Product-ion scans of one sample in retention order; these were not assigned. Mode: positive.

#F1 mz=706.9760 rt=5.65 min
mass/charge | Int.
706.985 | 100
702.374 | 5
698.480 | 4
698.016 | 12
697.977 | 6
676.517 | 4
641.454 | 7
634.933 | 6
634.478 | 5
586.446 | 7
578.412 | 5
577.922 | 16
375.411 | 4
227.186 | 5

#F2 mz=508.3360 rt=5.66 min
mass/charge | Int.
508.338 | 11
452.219 | 15
436.328 | 100
408.341 | 15
336.167 | 28
292.179 | 18
279.207 | 15
266.200 | 16
228.163 | 16
207.063 | 12
144.107 | 15
127.076 | 20
114.090 | 28
99.992 | 14

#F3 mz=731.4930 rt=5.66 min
mass/charge | Int.
731.503 | 100
723.538 | 1
709.471 | 1
701.490 | 2
677.992 | 2
632.757 | 2
622.073 | 3
618.475 | 1
576.867 | 3
571.414 | 2
563.593 | 1
471.783 | 1
358.155 | 1
301.139 | 2

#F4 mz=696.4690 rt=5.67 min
mass/charge | Int.
696.464 | 100
688.482 | 17
687.518 | 19
687.005 | 15
653.357 | 46
623.484 | 27
617.389 | 18
608.299 | 14
594.402 | 14
546.941 | 14
536.380 | 15
517.327 | 15
269.127 | 30
114.093 | 14

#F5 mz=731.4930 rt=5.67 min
mass/charge | Int.
731.498 | 100
723.280 | 2
722.545 | 2
687.236 | 2
686.250 | 2
680.567 | 3
651.245 | 2
636.794 | 2
630.877 | 2
554.268 | 2
546.942 | 2
416.117 | 2
314.139 | 2
140.071 | 2

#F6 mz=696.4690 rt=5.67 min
mass/charge | Int.
696.470 | 100
688.490 | 16
688.461 | 11
687.960 | 18
615.286 | 17
551.206 | 11
537.999 | 22
510.884 | 14
494.373 | 12
489.245 | 10
404.217 | 13
341.250 | 12
211.183 | 18
210.147 | 15

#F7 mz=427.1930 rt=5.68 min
mass/charge | Int.
398.218 | 45
361.768 | 36
255.121 | 57
243.062 | 36
223.098 | 49
218.958 | 48
217.108 | 68
193.057 | 42
179.099 | 36
173.103 | 100
141.097 | 38
131.081 | 50
114.090 | 64
55.056 | 58

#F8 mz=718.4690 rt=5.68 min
mass/charge | Int.
718.479 | 100
677.479 | 1
647.493 | 4
640.414 | 2
639.603 | 1
613.220 | 2
604.727 | 1
578.397 | 2
544.912 | 1
520.159 | 1
489.553 | 1
458.171 | 1
264.115 | 1
86.100 | 2

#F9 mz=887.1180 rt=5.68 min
mass/charge | Int.
887.112 | 100
882.394 | 5
881.358 | 1
876.144 | 4
828.344 | 4
826.818 | 1
820.961 | 2
802.498 | 1
779.630 | 1
762.556 | 5
685.755 | 2
667.003 | 3
601.668 | 1
568.318 | 2

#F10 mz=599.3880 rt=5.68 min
mass/charge | Int.
581.337 | 100
552.716 | 42
550.874 | 29
546.099 | 29
534.384 | 30
515.061 | 35
510.406 | 25
493.076 | 32
492.367 | 53
466.758 | 59
439.093 | 26
436.331 | 23
428.211 | 25
121.030 | 32

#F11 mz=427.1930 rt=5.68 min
mass/charge | Int.
427.191 | 100
396.328 | 12
350.172 | 13
329.123 | 12
254.122 | 10
254.097 | 15
245.260 | 11
241.069 | 10
225.147 | 12
223.079 | 13
208.072 | 11
121.106 | 11
114.091 | 14
112.113 | 12

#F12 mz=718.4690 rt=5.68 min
mass/charge | Int.
718.478 | 100
684.186 | 2
681.264 | 2
678.890 | 3
672.968 | 2
652.368 | 3
642.676 | 2
629.893 | 2
629.700 | 4
618.126 | 2
593.313 | 3
585.757 | 2
352.187 | 3
340.040 | 2

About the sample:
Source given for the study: cover crops
Study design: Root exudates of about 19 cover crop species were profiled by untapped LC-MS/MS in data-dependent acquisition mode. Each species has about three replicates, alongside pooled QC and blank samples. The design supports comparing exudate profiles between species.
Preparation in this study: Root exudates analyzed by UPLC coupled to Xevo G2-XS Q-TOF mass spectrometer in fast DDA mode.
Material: root exudate
Project: CoverCrop RootExudates LCMS/MS DDA
